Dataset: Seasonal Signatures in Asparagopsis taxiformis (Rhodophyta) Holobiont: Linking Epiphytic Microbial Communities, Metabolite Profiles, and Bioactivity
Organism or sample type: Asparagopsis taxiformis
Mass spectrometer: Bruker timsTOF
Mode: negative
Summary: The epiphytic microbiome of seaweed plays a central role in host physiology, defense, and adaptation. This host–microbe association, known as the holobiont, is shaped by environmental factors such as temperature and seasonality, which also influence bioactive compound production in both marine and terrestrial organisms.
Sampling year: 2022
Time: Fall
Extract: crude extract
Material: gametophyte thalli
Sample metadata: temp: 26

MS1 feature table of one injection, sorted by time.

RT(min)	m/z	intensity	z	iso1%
0.41	243.0627	2.9e4	-	-
0.41	134.8948	1.4e4	-	-
0.45	199.0727	1.9e4	-	-
0.45	179.0563	8.1e3	-	-
0.45	117.0194	8.0e3	-	-
0.45	229.0832	7.6e3	-	-
0.45	146.0460	7.5e3	-	-
0.45	185.0571	6.5e3	-	-
0.45	242.0794	4.2e3	-	-
0.45	161.0460	3.5e3	-	-
0.45	135.0302	3.5e3	-	-
0.48	126.9051	2.3e6	-	-
0.48	253.0933	2.8e5	-	-
0.48	141.0170	2.8e5	-	-
0.48	138.8753	2.0e5	-	-
0.48	136.8777	1.5e5	-	-
0.48	333.0196	1.3e5	1	10
0.48	381.0057	1.3e5	-	-
0.48	116.9726	1.1e5	-	-
0.48	182.8252	8.9e4	-	-
0.48	128.0354	8.6e4	1	5
0.48	228.8135	5.0e4	-	-
0.48	180.8272	5.0e4	-	-
0.48	140.8727	4.9e4	-	-
0.48	184.8638	4.8e4	-	-
0.48	184.8231	4.5e4	-	-
0.48	230.8113	4.4e4	-	-
0.48	223.0204	4.3e4	-	-
0.48	276.7997	3.8e4	-	-
0.48	118.9696	3.6e4	-	-
0.48	347.0287	3.5e4	-	-
0.48	152.8838	3.4e4	-	-
0.48	196.8339	3.4e4	-	-
0.48	150.8868	3.3e4	-	-
0.48	160.9222	2.8e4	-	-
0.48	305.0232	2.8e4	-	-
0.48	162.9203	2.6e4	-	-
0.48	198.9759	2.6e4	-	-
0.48	392.9760	2.3e4	-	-
0.48	349.0256	2.2e4	-	-
0.48	185.9942	2.2e4	-	-
0.48	280.9792	2.2e4	-	-
0.48	254.7928	2.1e4	-	-
0.48	210.8426	2.1e4	-	-
0.48	165.8946	2.1e4	-	-
0.48	194.8364	2.0e4	-	-
0.48	163.8966	2.0e4	-	-
0.48	119.9471	1.9e4	-	-
0.48	313.1146	1.9e4	-	-
0.48	390.9782	1.8e4	-	-
0.48	174.9314	1.8e4	-	-
0.48	208.8454	1.6e4	-	-
0.48	198.8312	1.6e4	-	-
0.48	259.1306	1.3e4	-	-
0.48	240.7839	1.3e4	-	-
0.48	256.7904	1.2e4	-	-
0.48	423.0336	1.2e4	-	-
0.48	212.8395	1.1e4	-	-
0.48	154.8808	1.0e4	-	-
0.48	174.0305	1.0e4	-	-
0.48	252.7952	1.0e4	-	-
0.48	187.9914	8.4e3	-	-
0.48	200.9727	7.9e3	-	-
0.48	231.9419	7.9e3	-	-
0.48	242.7813	7.7e3	-	-
0.48	229.9437	7.6e3	-	-
0.48	110.9760	6.7e3	-	-
0.48	401.1304	6.5e3	-	-
0.48	200.0555	6.1e3	-	-
0.48	436.9256	6.0e3	-	-
0.48	154.8493	5.7e3	-	-
0.48	110.8992	5.0e3	-	-
0.48	156.9911	4.7e3	-	-
0.48	170.0446	3.6e3	-	-
0.48	434.9274	3.5e3	-	-
0.48	168.0330	3.4e3	-	-
0.48	380.7144	3.1e3	-	-
0.48	102.9569	3.1e3	-	-
0.51	130.0875	2.8e5	1	7
0.51	289.0701	2.1e5	1	10
0.51	172.8432	1.5e5	-	-
0.51	218.8315	1.3e5	-	-
0.51	220.8296	9.8e4	-	-
0.51	124.9916	9.3e4	1	2
0.51	112.9857	8.3e4	-	-
0.51	170.8452	7.6e4	-	-
0.51	174.8412	7.5e4	-	-
0.51	216.8331	6.3e4	-	-
0.51	188.0463	5.9e4	-	-
0.51	212.0908	4.4e4	-	-
0.51	310.8078	4.3e4	-	-
0.51	262.8217	4.1e4	-	-
0.51	264.8194	4.1e4	-	-
0.51	116.0718	3.6e4	-	-
0.51	214.8355	3.2e4	-	-
0.51	377.0863	2.5e4	-	-
0.51	227.1040	2.5e4	-	-
0.51	118.0511	2.2e4	-	-
0.51	134.0474	1.8e4	-	-
0.51	190.0433	1.8e4	-	-
